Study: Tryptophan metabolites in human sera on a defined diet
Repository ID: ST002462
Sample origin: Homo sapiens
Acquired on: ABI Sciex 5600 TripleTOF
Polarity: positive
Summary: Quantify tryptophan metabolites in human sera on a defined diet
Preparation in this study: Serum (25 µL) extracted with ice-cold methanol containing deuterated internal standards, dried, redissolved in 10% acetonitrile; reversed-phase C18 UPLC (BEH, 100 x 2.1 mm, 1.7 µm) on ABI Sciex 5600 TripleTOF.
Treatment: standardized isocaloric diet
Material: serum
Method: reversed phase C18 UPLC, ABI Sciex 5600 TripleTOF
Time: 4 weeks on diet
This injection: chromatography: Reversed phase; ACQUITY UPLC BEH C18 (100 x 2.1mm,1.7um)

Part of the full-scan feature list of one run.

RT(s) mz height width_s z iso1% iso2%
472 479.343 4.3e2 16 1 38 -
472 223.192 1.2e2 32 - - -
472 116.937 8.8e1 21 - - -
472 185.004 8.4e1 16 - - -
472 217.881 7.6e1 25 - - -
472 160.975 6.5e1 28 - - -
474 311.184 5.2e2 14 - - -
474 327.182 3.2e2 21 - - -
474 121.113 3.0e2 9 - - -
474 279.155 1.8e2 48 - - -
474 371.360 1.6e2 69 - - -
474 111.127 1.2e2 9 - - -
474 87.950 9.0e1 21 - - -
474 235.157 6.8e1 21 - - -
476 371.147 1.6e2 60 - - -
476 353.221 1.3e2 18 - - -
478 375.244 2.1e2 23 - - -
478 268.133 9.9e1 14 - - -
478 85.001 8.1e1 32 - - -
478 121.076 5.7e1 25 - - -
481 141.972 3.4e2 60 - - -
481 400.340 2.4e2 9 - - -
481 279.192 1.9e2 62 - - -
481 197.103 1.7e2 25 - - -
481 225.142 1.7e2 16 - - -
481 234.120 1.6e2 28 - - -
481 134.083 1.3e2 21 - - -
481 119.098 1.3e2 25 - - -
481 165.108 1.1e2 28 - - -
481 180.128 7.6e1 18 - - -
481 177.073 6.8e1 28 - - -
483 391.334 4.8e2 53 - - -
483 383.311 4.7e2 16 - - -
483 155.122 3.7e2 14 - - -
483 303.169 2.5e2 11 - - -
483 149.074 2.3e2 14 - - -
483 84.003 2.2e2 62 - - -
483 171.167 2.1e2 14 - - -
483 129.081 1.6e2 48 - - -
483 225.283 1.4e2 30 - - -
